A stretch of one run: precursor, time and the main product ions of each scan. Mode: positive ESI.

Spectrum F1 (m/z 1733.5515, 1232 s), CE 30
589.518=100%;302.786=66%;590.522=63%;563.502=52%;
603.533=43%;564.504=28%;135.117=23%;577.516=22%;
265.252=22%;121.101=21%;604.536=20%;615.532=17%;
720.683=16%;575.503=15%;720.760=15%;251.237=14%;
123.117=13%;576.505=12%;617.547=12%;339.289=12%;
163.148=10%;616.538=10%

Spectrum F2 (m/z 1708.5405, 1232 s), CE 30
563.502=100%;589.517=80%;577.518=50%;564.506=46%;
590.521=45%;578.521=30%;603.534=27%;265.252=25%;
591.531=21%;121.101=21%;135.117=21%;575.502=17%;
123.117=16%;604.536=15%;537.487=14%;239.236=13%;
137.132=12%;302.782=12%;251.236=12%;592.536=12%;
151.148=11%;302.802=11%

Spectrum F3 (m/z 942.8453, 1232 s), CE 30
302.784=100%;632.889=62%;77.987=49%;939.613=46%;
69.969=44%;93.966=41%

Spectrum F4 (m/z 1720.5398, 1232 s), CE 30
577.517=100%;302.795=65%;601.516=61%;578.519=51%;
563.503=47%;537.486=43%;339.289=41%;121.101=36%;
135.116=36%;551.501=33%;239.236=30%;313.273=29%;
123.116=27%;603.534=26%;137.132=26%;628.535=26%;
552.504=22%;713.163=22%;1096.925=21%;500.461=21%;
1146.184=21%;1315.276=20%

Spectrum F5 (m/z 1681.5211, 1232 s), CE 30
563.502=100%;564.506=45%;577.518=44%;589.518=37%;
578.521=27%;551.502=25%;537.486=20%;302.796=18%;
590.521=16%;265.252=16%;135.116=15%;591.532=15%;
538.490=14%;137.132=11%;251.236=10%;121.101=10%;
575.500=10%;552.505=10%;239.237=10%;123.117=10%;
549.485=9%;592.537=9%

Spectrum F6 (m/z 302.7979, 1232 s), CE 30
214.810=100%;61.992=37%;96.914=28%;234.051=24%;
143.994=23%

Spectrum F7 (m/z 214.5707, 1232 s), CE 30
191.023=100%;203.832=26%;74.950=25%;61.991=24%

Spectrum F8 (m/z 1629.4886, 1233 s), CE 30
537.486=100%;563.502=83%;551.503=48%;302.788=46%;
565.519=19%;702.450=16%;239.237=14%;1446.925=13%;
1145.928=12%;123.117=12%;1318.434=12%;765.144=11%;
224.821=11%;773.692=11%;216.844=11%;125.173=10%;
245.342=10%;875.918=10%;353.969=10%;433.218=10%;
293.935=10%;186.116=10%

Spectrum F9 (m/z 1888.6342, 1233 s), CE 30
302.792=100%;603.534=50%;135.117=33%;679.564=33%;
721.923=33%;680.567=30%;131.085=30%;265.252=22%;
133.101=21%;339.287=20%;577.515=19%;578.519=19%;
341.282=17%;145.101=16%;315.267=16%;653.548=15%;
627.533=15%;159.117=14%;173.132=14%;1317.967=13%;
203.179=12%;604.536=12%

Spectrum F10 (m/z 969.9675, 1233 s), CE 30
302.801=100%;184.073=91%;302.780=71%;385.329=58%;
704.359=55%;384.326=40%;656.004=31%;235.859=28%;
91.951=28%;202.092=27%;575.957=26%;175.998=26%

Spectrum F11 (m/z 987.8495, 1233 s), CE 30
302.793=100%;704.325=45%;69.945=21%;517.074=21%;
616.896=19%;247.990=19%;942.990=18%;372.327=18%;
132.876=18%;707.176=17%;782.298=17%;353.415=16%

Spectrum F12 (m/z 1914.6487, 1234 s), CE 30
603.534=100%;679.564=96%;577.517=65%;135.117=63%;
680.568=62%;341.284=61%;265.252=41%;653.549=40%;
339.289=38%;604.536=33%;578.521=31%;145.101=29%;
302.802=26%;173.132=26%;133.101=23%;302.781=23%;
654.550=22%;149.132=21%;147.116=20%;161.133=20%;
171.116=19%;247.242=19%

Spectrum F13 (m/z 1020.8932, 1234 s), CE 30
302.793=100%;703.640=31%;999.380=26%;451.057=23%;
427.687=23%;97.934=23%;403.018=22%;502.450=21%;
876.657=21%;120.061=21%;523.980=20%;129.840=19%;
203.782=19%

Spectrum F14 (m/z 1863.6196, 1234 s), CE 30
302.795=100%;135.117=28%;603.535=26%;722.178=22%;
302.773=21%;145.101=17%;654.549=16%;604.536=16%;
577.516=15%;679.561=15%;681.570=14%;722.107=13%;
341.283=13%;247.242=12%;918.075=12%;1769.622=12%;
163.148=11%;131.085=11%;216.124=10%;148.614=10%;
305.388=10%;694.174=10%

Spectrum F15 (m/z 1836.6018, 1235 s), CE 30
302.797=100%;722.042=36%;577.517=31%;603.532=26%;
679.565=24%;135.117=21%;302.775=18%;551.501=18%;
604.534=15%;313.273=14%;627.533=14%;341.284=14%;
578.520=14%;1782.291=13%;653.542=13%;1068.917=12%;
131.085=12%;426.634=12%;218.142=12%;445.769=12%;
697.641=11%;317.921=10%

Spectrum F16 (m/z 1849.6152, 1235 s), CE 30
302.800=100%;603.533=82%;679.563=79%;302.777=56%;
722.142=49%;577.516=37%;135.117=34%;265.251=33%;
589.516=30%;339.289=26%;149.132=24%;341.283=24%;
615.528=23%;160.895=20%;1103.923=19%;1508.638=19%;
1047.639=19%;1149.063=19%;1464.473=18%;316.452=17%;
878.877=17%;622.267=16%

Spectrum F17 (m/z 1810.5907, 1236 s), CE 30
302.791=100%;302.811=22%;721.409=18%;577.518=15%;
578.520=12%;721.477=12%;1206.135=11%;1618.305=11%;
1390.333=11%;1130.963=11%;1630.853=11%;369.316=11%;
256.069=11%;344.201=11%;313.273=11%;520.459=10%;
136.725=10%;389.985=10%;443.235=10%;275.328=10%;
507.538=9%;807.625=9%

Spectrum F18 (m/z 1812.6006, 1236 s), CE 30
302.792=100%;577.518=61%;578.520=32%;721.960=29%;
265.253=23%;653.551=21%;680.565=16%;603.533=14%;
135.117=14%;149.133=12%;411.917=12%;208.979=12%;
379.781=11%;842.776=11%;446.814=11%;818.314=11%;
145.101=11%;368.252=11%;134.343=9%;178.088=9%;
194.002=9%

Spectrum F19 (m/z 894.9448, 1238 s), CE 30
302.800=100%;262.253=95%;701.732=65%;612.605=49%;
262.141=39%;811.905=37%;876.187=36%;338.071=35%;
129.932=35%;118.886=34%;84.990=32%

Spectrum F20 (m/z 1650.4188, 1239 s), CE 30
302.789=100%;721.132=30%;576.231=15%;1555.090=14%;
1532.572=14%;718.360=13%;255.211=12%;196.002=12%;
318.915=12%;721.203=12%;317.986=11%;281.488=10%

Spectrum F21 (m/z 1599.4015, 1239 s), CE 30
603.534=100%;265.252=15%;302.785=11%;121.101=8%;
135.117=6%;703.514=6%;247.242=5%;339.289=4%;
149.132=4%;1012.804=3%;302.806=3%;339.618=3%;
537.094=3%;110.514=3%;186.391=3%;187.837=2%;
176.789=2%;137.132=2%;150.230=2%

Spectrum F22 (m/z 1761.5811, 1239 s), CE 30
603.534=100%;577.518=46%;265.252=21%;135.117=9%;
121.101=8%;302.800=8%;247.242=7%;149.132=6%;
123.117=4%;339.289=4%;302.777=3%;163.148=3%;
137.132=3%;721.762=2%;239.237=2%;165.164=2%

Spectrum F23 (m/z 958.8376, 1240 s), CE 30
74.097=100%;74.061=52%

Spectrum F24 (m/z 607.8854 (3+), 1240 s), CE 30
214.811=100%;135.117=90%;266.256=85%;136.120=77%;
267.259=68%;149.132=49%;495.265=47%;178.167=37%;
302.368=36%;265.253=36%;302.793=36%;1162.937=35%;
954.425=33%;542.989=33%;151.268=32%;131.021=32%;
152.038=31%;220.274=31%;803.060=30%;376.092=29%;
181.974=29%;170.293=28%

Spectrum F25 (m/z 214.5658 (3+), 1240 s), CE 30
191.024=100%;133.101=62%;302.790=52%;69.328=50%;
57.387=47%;608.790=47%;84.561=45%;140.910=45%;
67.956=44%;168.299=43%;128.678=41%;53.288=41%;
136.248=40%;65.535=40%;82.923=40%;105.450=39%;
112.676=38%

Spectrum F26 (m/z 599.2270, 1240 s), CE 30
302.785=100%;111.117=42%;93.070=40%;71.976=37%;
143.890=36%;67.055=35%;595.506=34%;81.070=34%;
533.662=34%;313.275=34%;69.070=31%;133.057=30%

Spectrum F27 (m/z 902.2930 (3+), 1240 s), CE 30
603.534=100%;265.252=11%;339.289=3%;247.242=3%

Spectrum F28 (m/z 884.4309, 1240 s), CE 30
302.789=100%;703.611=33%;772.112=20%;109.844=20%

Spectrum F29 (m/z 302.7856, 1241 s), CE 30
302.788=100%;159.847=22%;70.013=22%;149.026=21%;
145.091=21%;114.103=21%;146.931=21%;87.950=20%

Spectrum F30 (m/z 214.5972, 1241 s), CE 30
109.101=100%;126.855=78%;179.928=74%;173.117=71%;
200.861=70%;147.159=69%

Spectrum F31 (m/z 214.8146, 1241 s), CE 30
150.028=100%;155.070=97%;109.102=93%;155.106=86%;
58.921=78%

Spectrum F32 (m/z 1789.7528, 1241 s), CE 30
603.533=100%;604.537=99%;265.252=28%;605.540=27%;
135.117=15%;266.255=10%;247.242=10%;149.132=8%;
339.289=7%;123.117=5%;151.148=4%;248.245=4%;
163.148=3%;165.164=3%;340.292=3%;136.120=3%;
137.132=3%;153.127=3%

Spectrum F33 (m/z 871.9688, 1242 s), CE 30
302.783=100%;302.804=68%;702.506=36%;64.901=30%;
251.192=30%;274.063=30%;275.893=29%;214.170=29%;
116.115=28%;138.084=27%;162.804=27%

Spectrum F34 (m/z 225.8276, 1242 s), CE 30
164.830=100%;169.111=89%;81.117=88%

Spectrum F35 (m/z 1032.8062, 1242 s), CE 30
302.792=100%;705.452=32%;705.385=22%;782.381=20%;
930.857=20%;246.000=18%;146.101=18%;197.837=17%;
343.189=17%;171.953=16%;276.737=16%

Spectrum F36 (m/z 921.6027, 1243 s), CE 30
302.794=100%;719.954=19%;720.030=18%;895.412=15%;
884.955=12%;250.221=12%;864.574=11%;159.854=11%;
464.866=10%;178.992=10%;590.375=10%;72.088=10%

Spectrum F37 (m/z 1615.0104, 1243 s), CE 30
302.795=100%;703.516=33%;1577.999=27%;840.753=24%;
1263.006=24%;1498.580=23%;755.645=23%;1348.041=23%;
600.903=23%;971.790=22%;605.650=21%;464.435=21%;
147.574=21%;157.703=20%;248.122=19%;191.231=19%

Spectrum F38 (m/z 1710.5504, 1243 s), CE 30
577.518=100%;578.521=51%;551.503=24%;603.534=24%;
604.536=17%;302.785=16%;265.252=16%;552.505=11%;
239.236=8%;121.101=8%;247.241=8%;123.117=6%;
149.132=5%;135.117=5%;302.807=5%;137.132=5%;
266.255=5%;721.539=4%;577.569=4%;151.148=4%;
165.163=3%;240.240=3%

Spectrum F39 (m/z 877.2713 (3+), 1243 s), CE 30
577.518=100%;603.533=41%;265.252=11%;578.522=7%;
239.237=4%;247.242=3%;604.536=2%;339.289=2%

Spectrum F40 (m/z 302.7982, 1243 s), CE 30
212.829=100%;212.845=52%;271.908=31%;86.906=30%;
244.108=28%;146.814=28%;225.046=28%;84.090=27%;
242.854=27%;214.105=26%;107.078=25%;86.090=24%

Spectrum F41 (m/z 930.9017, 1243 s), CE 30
95.086=100%;214.873=98%;214.861=88%;302.789=67%;
630.553=64%;631.562=58%;93.003=58%;109.101=55%;
725.330=50%;616.730=49%;368.955=48%;879.338=46%;
616.337=45%;381.175=44%;113.115=43%;353.840=40%

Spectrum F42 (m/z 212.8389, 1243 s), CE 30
141.066=100%;153.090=85%;107.086=68%;172.169=58%;
55.965=50%;75.105=49%

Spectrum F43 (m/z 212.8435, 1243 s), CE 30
153.090=100%;141.065=75%;105.057=55%;180.073=45%;
70.077=44%;177.090=44%

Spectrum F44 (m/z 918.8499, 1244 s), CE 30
302.786=100%;547.607=27%;790.417=27%;495.597=25%;
867.804=24%;720.819=24%;553.315=24%;193.064=22%;
69.086=21%;255.728=21%;110.142=19%

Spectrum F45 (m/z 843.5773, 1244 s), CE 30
302.794=100%;512.374=40%;368.949=38%;632.192=34%;
91.085=34%;173.990=33%;372.801=33%;85.922=32%;
692.888=31%;67.055=30%

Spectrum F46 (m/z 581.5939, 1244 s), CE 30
95.086=100%;57.070=93%;83.086=85%;71.086=80%;
81.070=78%;302.799=67%;123.117=66%;302.781=64%;
96.089=59%;109.101=52%;85.102=51%;383.743=44%;
395.356=41%;72.089=40%;111.117=39%;172.059=39%;
84.089=38%;308.207=37%;70.074=36%;82.074=35%;
319.388=35%;241.153=34%

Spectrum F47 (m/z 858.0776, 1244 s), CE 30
302.798=100%;302.780=56%;708.450=51%;554.568=45%;
421.698=44%;149.856=39%;220.227=38%;120.840=36%;
65.958=35%;169.901=34%;61.004=34%

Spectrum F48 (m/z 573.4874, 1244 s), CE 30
302.793=100%;447.772=33%;128.010=30%;231.887=28%;
436.749=28%;191.858=27%;236.919=25%

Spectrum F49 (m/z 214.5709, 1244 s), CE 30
68.965=100%;113.916=93%;74.900=92%

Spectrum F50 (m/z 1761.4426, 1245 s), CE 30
603.534=100%;577.518=50%;265.252=20%;135.117=10%;
121.101=8%;247.242=7%;339.289=5%;149.132=5%;
123.117=4%;239.237=3%;151.148=3%;137.132=2%;
165.164=2%;163.148=2%;302.792=2%

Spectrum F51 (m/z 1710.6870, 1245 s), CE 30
577.518=100%;578.521=53%;551.502=26%;603.534=25%;
265.252=16%;604.537=14%;239.237=12%;552.506=11%;
135.117=8%;123.117=6%;121.101=6%;247.242=5%;
149.132=4%;137.132=4%;151.148=3%;266.256=3%;
605.549=3%;313.273=2%;165.164=2%;339.289=2%

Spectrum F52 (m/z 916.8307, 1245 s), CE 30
302.792=100%;83.061=25%;704.607=23%;432.358=17%;
373.436=17%;477.662=17%;253.927=16%;472.432=16%;
146.034=15%

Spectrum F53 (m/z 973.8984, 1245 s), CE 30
114.128=100%;302.792=29%;704.039=12%;115.131=9%;
416.987=6%;338.695=6%;77.933=6%;458.314=5%;
91.125=5%

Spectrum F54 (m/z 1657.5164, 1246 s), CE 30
551.502=100%;577.518=57%;552.506=50%;578.521=31%;
239.236=19%;210.784=13%;123.117=8%;265.252=6%;
137.132=6%;240.240=4%;302.787=3%;313.273=3%;
151.148=3%;221.226=3%;135.117=2%;605.550=2%

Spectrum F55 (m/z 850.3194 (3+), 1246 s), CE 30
577.518=100%;551.502=62%;239.236=9%;265.252=5%;
549.487=5%;605.550=3%;579.537=2%

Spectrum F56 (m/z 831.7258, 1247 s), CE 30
302.800=100%;302.778=61%;291.902=31%;99.900=27%;
84.945=27%;80.946=25%;290.181=24%;181.230=24%;
71.034=23%

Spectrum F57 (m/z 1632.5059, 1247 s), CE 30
551.502=100%;552.505=51%;239.237=16%;302.785=8%;
123.117=4%;137.132=4%;523.471=3%;313.272=3%;
524.471=2%;240.239=2%;129.456=2%;854.969=2%;
214.104=2%;331.828=2%

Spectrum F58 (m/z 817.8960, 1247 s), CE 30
302.790=100%;184.073=43%;759.410=34%;636.824=33%;
544.084=32%;364.717=32%;142.989=31%;85.102=31%;
347.074=30%;193.965=29%;271.922=29%;208.108=28%;
337.854=28%;416.476=28%;135.945=27%;554.598=26%;
96.000=25%

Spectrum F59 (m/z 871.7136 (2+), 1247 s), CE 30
210.645=100%;302.800=21%;302.782=14%;1523.760=13%;
1546.435=11%;1485.735=11%;936.844=11%;1358.494=11%;
623.554=11%;771.924=10%;922.664=10%;1388.131=10%;
1543.866=10%;371.814=10%;242.562=9%;425.962=9%;
643.270=9%;1139.062=9%;138.814=9%;148.854=9%;
144.488=9%;217.538=8%

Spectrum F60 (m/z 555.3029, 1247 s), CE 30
57.071=100%;81.070=69%;302.796=67%;72.089=60%;
71.086=53%;83.086=49%;62.092=49%;123.117=48%;
97.102=43%;478.020=40%;58.074=40%;85.101=39%;
132.118=37%;444.531=37%;378.438=37%;285.750=34%;
286.746=32%;272.090=31%;149.125=30%

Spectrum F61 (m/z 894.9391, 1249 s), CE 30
302.801=100%;88.076=95%;703.231=74%;81.070=57%;
302.781=55%;83.086=54%;95.086=46%;471.449=43%;
723.141=40%;291.324=39%;637.236=39%;67.055=37%;
284.793=37%;373.655=37%;69.997=37%;594.546=36%;
377.011=36%;72.035=34%;152.161=33%;350.896=33%;
97.102=32%;374.064=32%

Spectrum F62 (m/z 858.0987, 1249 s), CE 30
302.785=100%;720.927=27%;720.853=18%;668.596=14%;
578.518=13%;354.072=13%;819.609=13%;538.971=12%;
166.972=11%;543.553=11%;256.713=11%;192.812=11%;
448.389=11%

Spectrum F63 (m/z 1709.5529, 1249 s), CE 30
577.518=100%;551.502=72%;603.533=71%;605.549=32%;
265.252=19%;575.503=17%;239.237=17%;601.518=15%;
123.117=12%;135.117=12%;121.101=12%;579.534=11%;
549.486=10%;629.548=10%;137.132=10%;339.289=7%;
313.273=7%;247.241=7%;149.132=6%;151.148=6%;
302.798=4%;163.148=4%

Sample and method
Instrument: Thermo Q Exactive HF-X Orbitrap
This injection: method: data-dependent MS2, positive mode; run type: pooled QC; chromatography: Reversed phase; Thermo Accucore C30 (150 x 2.1mm,2.6um); material: Hep3B Cells
Dataset: Hep3B PNPLA3 wild type and PNPLA3(I148M) lipidomics
